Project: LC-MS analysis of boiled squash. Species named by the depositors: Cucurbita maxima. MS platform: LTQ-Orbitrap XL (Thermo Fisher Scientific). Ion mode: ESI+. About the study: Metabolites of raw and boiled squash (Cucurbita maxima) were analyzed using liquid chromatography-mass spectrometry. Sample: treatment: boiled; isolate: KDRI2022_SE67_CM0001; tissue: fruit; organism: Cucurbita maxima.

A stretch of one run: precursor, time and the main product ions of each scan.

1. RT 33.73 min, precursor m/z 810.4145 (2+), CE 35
m/z;Int.
665.9960;16
679.9145;37
680.5611;28
722.3194;7
723.0952;8
727.6827;5
736.5361;100
737.5428;12
787.8032;11
788.6924;10
793.0848;7
793.8821;3
994.3367;4
1065.4094;8
1066.5568;4
1164.4961;18
1165.5289;11
1166.4895;3
1221.5270;9
1222.5372;6

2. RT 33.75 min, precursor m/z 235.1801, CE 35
m/z;Int.
86.0263;100
87.0712;6

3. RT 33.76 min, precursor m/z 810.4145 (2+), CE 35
m/z;Int.
308.2313;4
456.2396;3
665.9063;17
666.6253;10
679.7786;47
680.5360;45
722.6004;21
727.6595;10
736.3746;100
737.0334;71
787.7639;12
788.3995;10
789.0038;4
793.0674;9
794.0010;5
994.3851;8
995.4898;3
1065.4554;12
1066.4528;6
1164.4174;30
1165.5144;17
1166.5237;5
1221.4736;13
1222.6099;9
1358.6742;3

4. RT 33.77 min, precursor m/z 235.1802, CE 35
m/z;Int.
86.0207;100
87.1362;5

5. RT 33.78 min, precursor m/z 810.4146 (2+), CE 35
m/z;Int.
308.2479;3
666.0601;14
679.8348;34
680.5836;28
722.7690;14
728.0314;4
735.8353;3
736.5610;100
737.4165;15
788.0630;18
793.0230;4
793.6630;6
994.3234;5
1065.4558;9
1066.4561;4
1164.4449;23
1165.5259;12
1166.6825;4
1221.5432;9
1222.5894;7

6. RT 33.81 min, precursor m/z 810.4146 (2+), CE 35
m/z;Int.
666.0533;16
679.8475;39
680.5289;26
722.6390;12
727.6954;6
736.5609;100
737.4735;18
787.8099;11
788.5824;9
792.8580;4
793.6031;6
994.4431;4
1065.4801;9
1066.4763;5
1164.4723;18
1165.5256;12
1166.5408;3
1221.4768;7
1222.4642;6

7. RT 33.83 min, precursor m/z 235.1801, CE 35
m/z;Int.
86.0110;100
87.0022;5

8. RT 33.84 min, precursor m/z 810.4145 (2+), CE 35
m/z;Int.
308.1920;4
456.2199;4
666.0801;22
671.5561;3
679.8715;50
680.5295;38
722.6495;21
723.5092;3
727.7513;8
736.4127;100
737.0234;74
788.0433;25
788.9243;4
792.9169;6
793.6428;10
994.4474;5
995.3433;3
1065.4585;13
1066.4650;6
1164.4490;30
1165.5259;19
1166.5649;5
1221.5320;12
1222.5652;8

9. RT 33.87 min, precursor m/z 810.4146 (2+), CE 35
m/z;Int.
665.9101;9
666.5356;6
680.0742;51
681.0095;6
722.6096;11
727.6865;6
736.5750;100
737.4499;9
788.0750;18
793.7409;6
994.3135;4
1065.4573;8
1066.4177;4
1164.5646;18
1165.5164;9
1166.5447;3
1221.4324;10
1222.5344;5

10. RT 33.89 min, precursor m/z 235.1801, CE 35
m/z;Int.
85.9970;100
87.0312;5

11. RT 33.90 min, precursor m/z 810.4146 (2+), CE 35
m/z;Int.
308.3217;5
456.2384;3
538.2634;3
666.0786;25
666.9496;3
671.2853;3
680.0450;78
681.0065;13
722.5885;21
723.4545;4
727.6439;7
728.5192;3
736.4040;100
737.0600;77
787.8255;13
788.5019;17
793.0786;10
794.0338;7
801.5583;3
994.4072;6
995.4727;3
1065.4329;14
1066.4423;9
1164.4580;29
1165.4697;18
1166.6064;6
1221.4626;13
1222.5342;8

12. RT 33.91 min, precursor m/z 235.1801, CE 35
m/z;Int.
86.0020;100
87.0143;6
